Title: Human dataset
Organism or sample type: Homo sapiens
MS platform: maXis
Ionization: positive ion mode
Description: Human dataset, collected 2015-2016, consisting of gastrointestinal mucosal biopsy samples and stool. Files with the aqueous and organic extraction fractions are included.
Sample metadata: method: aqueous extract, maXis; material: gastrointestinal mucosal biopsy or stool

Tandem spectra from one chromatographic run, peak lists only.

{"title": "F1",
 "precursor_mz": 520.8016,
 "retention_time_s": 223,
 "mz": [110.071, 127.084, 129.101, 147.112, 155.081, 169.132, 173.128, 175.117, 197.129, 201.121, 217.081, 226.150, 248.159, 284.162, 330.167, 385.204, 413.198, 429.240],
 "rel": [34.5, 90.4, 52.6, 29.1, 100.0, 26.1, 44.1, 31.6, 31.2, 44.3, 27.7, 36.5, 52.4, 33.3, 28.8, 35.6, 65.9, 21.6]}

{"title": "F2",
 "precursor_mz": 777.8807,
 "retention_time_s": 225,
 "mz": [129.101, 133.059, 143.118, 159.076, 169.097, 187.070, 189.085, 199.073, 201.085, 217.080, 227.065, 244.090, 245.076, 288.118, 316.112, 317.116, 387.149, 388.154],
 "rel": [26.0, 20.4, 24.6, 14.9, 14.2, 14.4, 16.1, 16.2, 22.6, 20.3, 72.5, 31.7, 48.3, 30.0, 100.0, 19.9, 46.4, 14.2]}

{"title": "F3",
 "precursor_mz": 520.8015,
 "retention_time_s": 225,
 "mz": [110.071, 127.086, 129.102, 130.087, 130.104, 136.075, 155.081, 159.090, 169.133, 181.097, 189.087, 197.126, 199.105, 217.080, 284.159, 298.137, 395.196, 413.201],
 "rel": [69.2, 100.0, 73.7, 40.2, 31.5, 28.7, 88.0, 37.4, 55.3, 28.0, 34.8, 29.4, 30.2, 33.7, 29.1, 32.2, 30.8, 64.0]}

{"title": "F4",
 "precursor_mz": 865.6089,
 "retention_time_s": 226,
 "mz": [129.102, 146.063, 156.045, 167.080, 169.132, 173.038, 174.057, 185.091, 191.047, 193.063, 212.102, 218.059, 232.111, 289.084, 315.112, 327.128, 402.142, 505.148],
 "rel": [100.0, 35.8, 14.4, 17.3, 13.3, 31.4, 45.9, 15.9, 20.3, 17.6, 35.2, 16.7, 15.9, 20.0, 35.0, 15.9, 14.7, 13.8]}

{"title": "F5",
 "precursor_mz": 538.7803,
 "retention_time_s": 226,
 "mz": [120.080, 129.102, 130.104, 147.111, 184.108, 195.111, 197.126, 198.121, 201.084, 209.092, 213.087, 215.136, 216.133, 226.118, 240.135, 244.128, 260.194, 329.217],
 "rel": [24.5, 100.0, 8.9, 12.3, 9.9, 8.2, 9.6, 8.8, 8.1, 12.0, 20.6, 13.4, 8.5, 17.8, 22.6, 18.9, 8.0, 8.7]}

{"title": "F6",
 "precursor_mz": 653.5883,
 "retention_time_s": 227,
 "mz": [110.070, 120.081, 129.101, 130.106, 169.096, 189.086, 205.103, 217.083, 221.102, 230.114, 239.113, 240.097, 242.186, 249.098, 266.123, 267.108, 343.232, 377.150],
 "rel": [57.5, 12.7, 100.0, 12.6, 17.1, 10.9, 12.1, 21.6, 13.4, 16.1, 22.2, 13.3, 33.1, 16.3, 14.4, 26.6, 13.2, 12.5]}

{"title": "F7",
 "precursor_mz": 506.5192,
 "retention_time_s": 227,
 "mz": [110.072, 115.087, 120.080, 129.101, 130.066, 136.075, 142.082, 155.118, 175.119, 183.114, 200.137, 201.124, 226.117, 303.174, 316.137, 347.185, 411.158, 431.276],
 "rel": [76.9, 40.7, 31.3, 100.0, 29.5, 31.8, 29.8, 36.6, 31.1, 47.1, 56.2, 35.9, 44.5, 43.5, 31.8, 29.3, 32.6, 32.1]}

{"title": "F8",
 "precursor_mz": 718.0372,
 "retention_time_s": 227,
 "mz": [129.101, 136.074, 141.101, 147.116, 169.091, 185.091, 213.087, 216.111, 226.117, 228.130, 231.093, 240.136, 242.187, 243.133, 244.127, 328.238, 355.155, 589.308],
 "rel": [100.0, 41.3, 28.1, 32.1, 23.2, 32.3, 34.5, 22.7, 42.3, 31.2, 23.5, 27.0, 24.7, 26.6, 35.2, 22.0, 27.8, 22.7]}

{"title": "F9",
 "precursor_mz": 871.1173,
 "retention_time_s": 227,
 "mz": [104.054, 127.051, 129.102, 136.079, 146.064, 161.039, 169.134, 173.055, 174.057, 185.055, 185.092, 191.050, 212.102, 218.057, 232.108, 430.142, 487.141, 662.220],
 "rel": [10.5, 10.9, 100.0, 11.4, 22.9, 10.6, 11.5, 13.2, 40.0, 10.1, 14.9, 11.7, 14.0, 10.8, 10.1, 10.5, 10.0, 10.1]}

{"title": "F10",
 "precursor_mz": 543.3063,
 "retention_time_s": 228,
 "mz": [120.080, 129.102, 173.128, 175.119, 191.118, 201.122, 211.118, 219.112, 226.117, 254.147, 272.158, 273.157, 383.199, 400.226, 401.220, 480.254, 497.280, 498.286],
 "rel": [89.1, 66.3, 41.7, 42.0, 72.3, 42.0, 21.5, 77.6, 33.6, 41.8, 28.7, 25.0, 28.7, 29.6, 19.6, 21.4, 100.0, 20.7]}

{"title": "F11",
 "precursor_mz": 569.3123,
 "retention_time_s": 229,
 "mz": [110.072, 115.050, 120.079, 129.102, 136.076, 155.081, 159.112, 175.118, 185.166, 199.179, 207.112, 208.113, 213.084, 213.156, 235.103, 268.163, 457.200, 569.312],
 "rel": [10.4, 5.4, 9.2, 14.0, 10.9, 10.8, 6.6, 7.6, 5.8, 7.0, 7.3, 4.9, 7.5, 7.8, 9.0, 5.1, 5.5, 100.0]}

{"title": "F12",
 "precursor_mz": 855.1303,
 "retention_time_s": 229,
 "mz": [102.054, 129.102, 130.050, 159.075, 187.071, 199.070, 213.086, 217.083, 227.067, 231.096, 241.081, 244.092, 245.076, 259.091, 298.102, 316.114, 370.125, 387.149],
 "rel": [71.8, 46.0, 45.7, 63.8, 70.1, 42.4, 47.6, 44.4, 57.9, 36.2, 100.0, 38.0, 87.1, 59.6, 41.9, 73.2, 52.2, 60.0]}

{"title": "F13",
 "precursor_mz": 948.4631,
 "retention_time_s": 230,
 "mz": [129.100, 169.098, 187.078, 217.080, 227.063, 240.135, 245.076, 258.107, 259.113, 286.101, 288.117, 301.147, 316.113, 317.115, 372.179, 387.151, 388.153, 486.215],
 "rel": [21.3, 8.4, 7.7, 8.3, 49.7, 7.6, 49.8, 17.6, 7.7, 8.2, 30.4, 34.9, 100.0, 16.0, 8.1, 51.1, 12.4, 13.7]}

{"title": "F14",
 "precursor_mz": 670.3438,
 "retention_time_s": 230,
 "mz": [110.072, 129.103, 136.076, 155.115, 169.096, 173.130, 186.119, 189.085, 192.099, 198.085, 201.125, 237.124, 244.089, 265.117, 284.174, 352.154, 581.267, 622.025],
 "rel": [19.5, 33.5, 34.9, 24.0, 18.5, 18.7, 17.0, 15.2, 17.6, 19.4, 15.2, 100.0, 17.7, 26.9, 14.5, 26.9, 15.4, 46.1]}

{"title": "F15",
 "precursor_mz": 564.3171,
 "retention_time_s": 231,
 "mz": [120.081, 129.101, 147.112, 155.080, 159.091, 169.096, 169.133, 187.107, 197.128, 201.122, 242.112, 248.163, 266.147, 330.163, 395.186, 413.199, 492.288, 492.792],
 "rel": [29.5, 100.0, 29.9, 27.1, 26.9, 33.1, 50.3, 25.4, 36.6, 29.5, 28.1, 39.3, 26.3, 33.3, 28.1, 45.5, 58.8, 52.1]}

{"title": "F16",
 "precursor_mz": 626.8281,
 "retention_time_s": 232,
 "mz": [110.071, 129.102, 136.076, 159.090, 173.128, 212.101, 237.123, 238.127, 240.134, 253.159, 265.118, 352.149, 542.003, 573.331, 622.031, 623.025, 624.031, 625.035],
 "rel": [14.3, 11.0, 18.2, 11.4, 10.2, 11.4, 66.1, 14.8, 10.2, 10.3, 16.7, 13.2, 18.0, 10.6, 10.9, 26.9, 100.0, 14.1]}

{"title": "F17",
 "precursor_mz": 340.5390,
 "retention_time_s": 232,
 "mz": [107.051, 116.071, 119.050, 120.080, 129.102, 130.104, 136.074, 158.091, 175.119, 183.149, 199.176, 200.179, 211.145, 222.095, 247.139, 271.177, 288.205, 292.161],
 "rel": [20.4, 35.6, 36.2, 16.8, 75.2, 18.6, 72.9, 16.5, 100.0, 66.2, 19.7, 19.3, 40.2, 27.2, 16.6, 25.9, 23.5, 20.9]}

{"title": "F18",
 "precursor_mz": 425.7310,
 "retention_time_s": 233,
 "mz": [120.080, 121.083, 127.086, 129.101, 155.081, 157.097, 158.092, 175.117, 191.116, 212.102, 226.155, 254.149, 283.174, 305.160, 322.187, 323.686, 376.199, 393.222],
 "rel": [100.0, 17.0, 20.4, 12.1, 37.0, 17.0, 20.0, 23.6, 15.8, 13.6, 9.4, 14.2, 10.6, 18.2, 13.4, 12.5, 9.8, 21.7]}

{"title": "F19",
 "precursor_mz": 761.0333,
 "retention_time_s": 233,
 "mz": [104.052, 129.102, 146.064, 147.059, 163.054, 167.080, 169.133, 173.038, 174.058, 175.057, 191.048, 212.102, 232.110, 289.086, 315.110, 402.143, 576.190, 691.212],
 "rel": [21.3, 100.0, 55.0, 12.2, 16.8, 14.5, 12.5, 24.6, 45.9, 13.6, 22.5, 22.7, 28.8, 13.8, 23.1, 14.9, 12.1, 14.1]}

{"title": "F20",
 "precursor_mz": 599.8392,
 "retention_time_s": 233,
 "mz": [110.072, 120.081, 127.084, 129.103, 130.083, 136.075, 155.080, 201.124, 209.102, 217.080, 248.162, 252.133, 298.139, 330.166, 413.200, 443.764, 492.289, 492.791],
 "rel": [39.5, 42.9, 60.1, 68.8, 45.7, 41.5, 73.6, 38.2, 68.4, 78.0, 68.4, 38.0, 51.3, 44.7, 55.9, 47.1, 100.0, 44.8]}

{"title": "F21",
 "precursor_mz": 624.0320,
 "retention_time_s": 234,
 "mz": [393.969, 477.988, 540.005, 558.015, 622.029],
 "rel": [3.4, 4.4, 11.0, 4.3, 100.0]}

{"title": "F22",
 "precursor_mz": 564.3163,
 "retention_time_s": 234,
 "mz": [102.054, 120.080, 129.102, 147.113, 185.092, 201.087, 209.092, 213.087, 215.137, 226.117, 240.134, 244.128, 262.139, 344.126, 373.173, 405.212, 409.205, 537.304],
 "rel": [15.7, 8.2, 100.0, 21.3, 9.8, 8.1, 11.4, 30.2, 10.2, 26.8, 23.2, 28.8, 28.2, 11.7, 9.7, 9.1, 22.4, 9.3]}

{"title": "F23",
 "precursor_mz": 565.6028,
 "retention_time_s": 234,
 "mz": [102.054, 104.054, 129.102, 130.086, 130.104, 147.113, 185.091, 201.087, 209.092, 213.086, 215.138, 226.118, 240.134, 244.129, 262.139, 344.127, 409.206, 537.302],
 "rel": [9.4, 9.8, 100.0, 8.7, 9.3, 11.8, 10.5, 7.7, 8.3, 29.1, 9.1, 24.5, 24.0, 17.3, 20.1, 13.2, 15.3, 9.3]}

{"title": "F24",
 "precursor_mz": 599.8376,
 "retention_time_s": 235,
 "mz": [120.081, 127.086, 129.102, 136.074, 141.066, 143.118, 155.081, 169.134, 217.082, 240.095, 243.134, 248.160, 284.169, 313.151, 413.203, 492.293, 492.792, 526.284],
 "rel": [40.3, 80.7, 72.1, 42.7, 47.3, 42.9, 90.3, 39.3, 44.8, 47.5, 40.3, 66.6, 63.0, 39.9, 52.7, 100.0, 49.4, 54.6]}

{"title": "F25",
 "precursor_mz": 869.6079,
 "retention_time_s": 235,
 "mz": [104.053, 129.102, 146.063, 147.059, 163.053, 169.134, 173.039, 174.058, 175.058, 185.091, 187.052, 191.049, 212.102, 213.084, 232.110, 276.043, 289.086, 315.111],
 "rel": [16.7, 100.0, 35.6, 16.2, 17.5, 18.9, 23.3, 60.7, 13.0, 14.3, 12.8, 27.8, 37.0, 15.8, 23.2, 15.3, 22.2, 37.9]}

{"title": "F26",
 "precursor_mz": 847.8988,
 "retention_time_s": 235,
 "mz": [110.070, 129.102, 147.114, 202.090, 213.087, 226.119, 227.116, 240.127, 244.129, 258.146, 268.164, 333.167, 367.235, 409.208, 683.332, 684.338, 786.321, 847.901],
 "rel": [17.7, 100.0, 21.6, 16.7, 24.0, 46.0, 19.3, 25.2, 30.1, 24.8, 17.0, 19.3, 20.9, 25.0, 49.9, 22.6, 20.9, 51.2]}

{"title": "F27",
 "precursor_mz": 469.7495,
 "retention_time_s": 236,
 "mz": [110.071, 120.081, 130.085, 141.102, 147.112, 169.097, 176.107, 181.107, 186.092, 209.102, 223.155, 249.122, 262.134, 280.139, 281.142, 296.135, 308.172, 393.223],
 "rel": [91.9, 80.2, 17.4, 28.4, 13.9, 38.1, 21.3, 16.5, 13.5, 34.0, 13.8, 13.7, 33.9, 100.0, 13.3, 16.7, 14.5, 27.6]}

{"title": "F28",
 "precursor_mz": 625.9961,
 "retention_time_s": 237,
 "mz": [110.071, 120.080, 129.103, 141.102, 169.096, 209.102, 251.149, 280.141, 281.143, 393.226, 393.970, 477.990, 478.988, 540.006, 541.005, 622.026, 623.030, 624.032],
 "rel": [16.2, 9.1, 4.7, 5.3, 8.9, 6.9, 4.6, 23.4, 6.7, 7.3, 4.8, 6.4, 4.9, 5.6, 10.8, 21.4, 100.0, 39.0]}

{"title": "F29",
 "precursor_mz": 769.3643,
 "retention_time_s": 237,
 "mz": [110.070, 126.056, 129.101, 141.105, 146.063, 156.078, 157.099, 174.057, 184.106, 189.089, 201.091, 244.132, 305.094, 327.162, 329.139, 410.224, 458.191, 759.413],
 "rel": [25.0, 21.7, 100.0, 19.7, 23.6, 25.5, 26.3, 24.8, 19.7, 28.7, 34.9, 22.6, 20.3, 33.5, 23.1, 22.0, 30.2, 28.7]}

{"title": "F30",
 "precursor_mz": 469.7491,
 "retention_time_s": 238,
 "mz": [110.071, 120.080, 129.102, 141.103, 166.058, 169.096, 176.105, 181.106, 186.091, 199.106, 209.101, 236.145, 251.149, 262.132, 280.139, 308.171, 365.230, 393.224],
 "rel": [100.0, 90.0, 24.6, 22.2, 13.9, 46.3, 11.9, 19.1, 12.0, 15.7, 25.9, 14.7, 23.8, 28.8, 96.7, 14.9, 11.9, 28.6]}
